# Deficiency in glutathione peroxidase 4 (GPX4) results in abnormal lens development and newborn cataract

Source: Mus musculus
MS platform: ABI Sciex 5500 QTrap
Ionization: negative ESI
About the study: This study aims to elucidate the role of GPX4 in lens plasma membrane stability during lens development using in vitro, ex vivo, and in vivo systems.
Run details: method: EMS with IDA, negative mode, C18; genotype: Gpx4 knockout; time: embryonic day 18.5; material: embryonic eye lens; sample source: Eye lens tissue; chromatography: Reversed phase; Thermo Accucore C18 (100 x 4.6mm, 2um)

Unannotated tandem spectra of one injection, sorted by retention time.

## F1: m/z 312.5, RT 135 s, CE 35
mz: 208.4 228.5 248.5 252.5 272.3 273.0 292.4 293.4 294.3 312.5
rel. int.: 83 34 49 54 72 40 78 28 30 1000

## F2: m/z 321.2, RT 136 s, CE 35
mz: 147.3 168.5 176.6 194.6 196.2 216.4 236.3 256.1 300.4 302.3
rel. int.: 928 554 338 386 446 602 241 241 1000 663

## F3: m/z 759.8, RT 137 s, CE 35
mz: 282.7 355.7 362.3 402.5 479.8 561.4 699.5 719.7 723.5 759.5
rel. int.: 522 522 587 522 1000 631 587 740 522 609

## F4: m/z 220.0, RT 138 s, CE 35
mz: 201.2 202.2 220.1
rel. int.: 1000 89 78

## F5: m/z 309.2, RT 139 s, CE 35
mz: 135.3 204.3 208.5 220.6 224.3 240.5 248.5 268.3 288.5 290.4
rel. int.: 220 1000 263 139 411 140 208 257 237 159

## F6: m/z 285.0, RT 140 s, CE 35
mz: 194.4 196.4 202.7 216.6 220.3 222.5 224.5 238.7 244.4 264.6
rel. int.: 604 426 349 512 364 387 558 558 550 1000

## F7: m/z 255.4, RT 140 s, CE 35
mz: 201.2 217.1 219.2 220.2 255.0
rel. int.: 280 50 1000 51 32

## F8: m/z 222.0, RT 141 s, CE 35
mz: 185.3 203.2 222.4
rel. int.: 72 1000 37

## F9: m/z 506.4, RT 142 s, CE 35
mz: 161.9 228.3 248.6 280.6 283.5 302.2 308.6 486.3 506.6
rel. int.: 73 34 37 1000 85 46 117 63 154

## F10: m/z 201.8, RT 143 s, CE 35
mz: 164.2 166.3 202.1
rel. int.: 1000 461 60

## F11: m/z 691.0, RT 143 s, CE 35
mz: 304.5 342.7 352.3 366.5 390.5 450.3 466.3 570.7 670.6 690.7
rel. int.: 322 286 625 322 643 428 428 322 322 1000

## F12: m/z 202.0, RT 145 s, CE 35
mz: 164.2 165.2 166.2
rel. int.: 1000 71 504

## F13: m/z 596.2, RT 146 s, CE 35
mz: 298.4 299.9 304.3 318.5 326.5 342.4 386.3 409.4 422.5 431.3
rel. int.: 1000 331 128 287 145 125 132 176 294 128

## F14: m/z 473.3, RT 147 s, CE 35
mz: 328.4
rel. int.: 1000

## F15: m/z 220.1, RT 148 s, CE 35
mz: 171.4 173.4 201.2
rel. int.: 32 32 1000

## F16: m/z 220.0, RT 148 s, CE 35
mz: 201.2 220.1
rel. int.: 1000 50

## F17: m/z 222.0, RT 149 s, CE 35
mz: 185.5 203.2
rel. int.: 301 1000

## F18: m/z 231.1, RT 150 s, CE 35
mz: 116.3 142.2 146.4 156.3 162.3 182.4 184.2 186.3 190.3 210.3
rel. int.: 385 133 144 126 241 452 891 229 398 1000

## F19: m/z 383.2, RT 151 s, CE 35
mz: 171.4 172.3 276.6 278.4 298.3 302.3 318.4 322.6 342.6 362.4
rel. int.: 1000 171 162 138 168 132 147 141 238 126

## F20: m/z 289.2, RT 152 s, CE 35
mz: 132.1 180.3 184.3 204.3 224.5 228.5 232.3 244.8 248.5 268.3
rel. int.: 492 403 343 656 432 1000 984 537 671 746

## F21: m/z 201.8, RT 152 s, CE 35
mz: 141.2 155.5 164.3 166.2 183.5
rel. int.: 105 149 1000 342 123

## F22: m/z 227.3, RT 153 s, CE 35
mz: 120.4 138.4 142.3 158.2 162.3 178.3 182.5 186.3 198.2 206.5
rel. int.: 152 380 708 158 1000 211 374 298 70 351

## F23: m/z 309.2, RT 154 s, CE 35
mz: 134.3 135.2 204.3 208.7 224.5 246.1 248.3 268.4 288.2 290.4
rel. int.: 86 261 1000 106 416 94 139 241 282 143

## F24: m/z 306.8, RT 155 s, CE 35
mz: 128.2 182.4 202.3 214.3 222.4 242.3 246.3 266.4 286.3 306.4
rel. int.: 57 85 62 178 63 96 131 302 238 1000

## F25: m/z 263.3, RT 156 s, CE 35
mz: 172.4 178.5 194.4 202.3 216.5 218.5 222.4 242.3 244.2 263.3
rel. int.: 156 221 208 132 134 230 539 1000 131 159

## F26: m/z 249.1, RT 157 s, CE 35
mz: 164.3 178.4 180.6 182.3 184.4 188.3 200.5 204.5 220.3 228.4
rel. int.: 464 143 345 179 190 393 298 286 250 1000

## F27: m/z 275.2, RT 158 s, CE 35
mz: 162.2 169.9 186.3 194.4 208.4 214.4 230.3 232.5 234.4 254.3
rel. int.: 172 195 172 172 225 284 272 384 461 1000

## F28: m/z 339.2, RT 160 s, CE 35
mz: 162.4 163.2 190.3 214.4 235.6 270.2 278.5 298.3 318.5 319.6
rel. int.: 439 219 149 184 307 189 272 539 1000 263

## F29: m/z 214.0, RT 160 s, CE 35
mz: 155.4 156.3 157.5
rel. int.: 1000 171 67

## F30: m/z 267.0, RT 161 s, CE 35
mz: 164.3 178.6 182.3 198.2 202.5 206.2 226.3 238.3 246.4 248.5
rel. int.: 264 264 811 528 717 642 340 755 1000 302

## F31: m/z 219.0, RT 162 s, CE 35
mz: 154.2 156.4 172.4 218.9
rel. int.: 35 79 1000 51

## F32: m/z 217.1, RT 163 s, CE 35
mz: 132.5 134.2 142.2 151.8 152.5 156.1 172.0 176.3 176.8 196.3
rel. int.: 383 170 319 170 745 170 128 277 213 1000

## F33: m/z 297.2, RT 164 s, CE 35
mz: 112.4 168.4 190.6 212.3 228.4 232.1 252.6 256.5 276.3 278.8
rel. int.: 597 722 333 333 319 639 875 528 1000 361

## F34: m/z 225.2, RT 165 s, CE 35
mz: 116.4 120.1 128.2 140.5 152.1 162.1 164.4 180.4 196.4 204.3
rel. int.: 93 344 119 79 79 119 106 185 152 1000

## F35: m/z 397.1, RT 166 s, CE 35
mz: 240.5 252.5 312.5 314.4 316.3 330.3 332.5 336.3 356.4 376.3
rel. int.: 204 231 367 354 422 354 204 571 1000 884

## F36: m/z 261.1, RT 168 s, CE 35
mz: 146.3 157.2 168.4 192.5 200.5 213.8 214.5 216.8 220.2 240.4
rel. int.: 103 88 66 57 100 172 1000 54 121 88

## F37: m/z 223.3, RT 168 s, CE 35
mz: 120.1 134.5 154.4 158.3 165.2 178.2 182.3 194.6 202.2 203.3
rel. int.: 1000 171 857 686 600 400 829 686 914 229

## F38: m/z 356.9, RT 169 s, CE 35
mz: 192.6 204.3 274.1 292.2 296.4 310.6 316.5 317.7 336.4 356.5
rel. int.: 39 56 57 59 32 29 152 26 168 1000

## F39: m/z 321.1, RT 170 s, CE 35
mz: 147.6 196.3 228.4 236.3 240.5 254.5 280.2 300.5 302.2 321.5
rel. int.: 713 425 329 740 548 452 808 1000 411 932

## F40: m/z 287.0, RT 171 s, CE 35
mz: 112.2 116.4 132.3 154.3 182.4 232.4 246.7 266.5
rel. int.: 103 63 326 39 35 1000 55 114

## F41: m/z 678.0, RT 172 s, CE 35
mz: 340.3 360.4 380.4 421.4 483.5 493.5 533.5 577.5 597.6 677.9
rel. int.: 354 333 1000 417 438 354 458 938 458 458

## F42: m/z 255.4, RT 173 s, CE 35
mz: 142.3 152.4 166.4 170.4 194.2 206.4 208.4 214.3 234.4 255.2
rel. int.: 396 298 211 1000 232 214 340 424 302 453

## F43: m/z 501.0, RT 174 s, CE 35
mz: 316.5 328.4 336.5 354.5 356.4 376.5 440.4 460.4 480.6 500.6
rel. int.: 147 107 311 102 338 175 129 118 216 1000

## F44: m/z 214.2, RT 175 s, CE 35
mz: 155.3 155.8 156.4 157.6
rel. int.: 1000 280 305 110

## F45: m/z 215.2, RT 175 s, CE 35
mz: 155.2 156.4 157.3 194.4 215.4
rel. int.: 763 1000 460 289 132

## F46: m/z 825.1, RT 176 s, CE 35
mz: 332.4 372.4 415.3 418.4 426.6 494.4 576.6 600.4 784.6 824.8
rel. int.: 1000 786 643 786 619 643 667 714 738 690

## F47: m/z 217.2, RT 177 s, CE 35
mz: 112.4 152.2 153.1 156.5 170.5 172.3 176.3 188.8 196.4 217.3
rel. int.: 387 1000 242 549 307 274 500 339 645 565

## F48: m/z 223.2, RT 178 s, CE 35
mz: 116.2 132.4 134.5 154.3 158.3 178.3 182.4 194.3 195.3 202.3
rel. int.: 260 128 160 220 527 271 1000 162 130 617

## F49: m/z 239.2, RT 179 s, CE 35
mz: 130.2 148.5 154.3 170.2 174.4 176.3 192.6 194.6 198.3 218.5
rel. int.: 116 107 313 125 223 125 152 1000 411 696

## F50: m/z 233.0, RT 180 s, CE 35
mz: 169.2 186.3 192.6 196.0 214.3
rel. int.: 57 146 264 42 1000

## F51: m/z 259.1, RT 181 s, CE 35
mz: 112.2 154.3 174.3 175.0 194.1 196.4 198.5 218.3 230.1 238.4
rel. int.: 206 607 420 206 224 206 374 224 308 1000

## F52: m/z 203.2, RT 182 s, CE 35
mz: 112.6 116.3 118.4 138.5 154.2 162.4 182.4 183.1 184.3 203.3
rel. int.: 170 1000 298 266 542 170 797 213 532 585

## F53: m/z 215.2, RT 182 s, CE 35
mz: 155.3 156.5 166.2 194.5 199.1
rel. int.: 581 1000 77 116 39

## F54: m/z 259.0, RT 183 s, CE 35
mz: 130.2 154.3 166.4 172.9 174.3 192.3 194.4 213.2 218.5 238.4
rel. int.: 276 1000 259 500 931 810 448 983 431 845

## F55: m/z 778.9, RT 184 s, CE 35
mz: 304.4 376.5 384.7 532.6 550.4 554.5 574.5 594.5 758.6 778.8
rel. int.: 656 490 438 698 500 510 688 740 490 1000

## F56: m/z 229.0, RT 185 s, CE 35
mz: 124.4 138.2 156.3 166.4 180.4 182.3 184.4 188.4 208.4 210.3
rel. int.: 178 205 227 205 925 633 259 1000 849 281

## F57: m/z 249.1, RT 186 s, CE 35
mz: 100.3 144.1 154.0 164.4 180.1 188.0 208.1 228.3
rel. int.: 286 500 143 1000 357 464 107 679

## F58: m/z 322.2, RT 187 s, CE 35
mz: 147.4 249.7 277.5 303.6 304.9
rel. int.: 125 45 1000 127 45

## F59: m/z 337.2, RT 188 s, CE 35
mz: 118.3 204.4 214.4 232.3 256.3 272.3 276.4 296.3 316.4 318.5
rel. int.: 356 193 196 739 258 255 317 307 1000 225

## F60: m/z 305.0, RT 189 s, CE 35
mz: 152.3 154.3 174.3 198.5 202.5 220.2 236.4 244.6 264.3 284.4
rel. int.: 144 414 231 231 231 366 260 414 1000 375
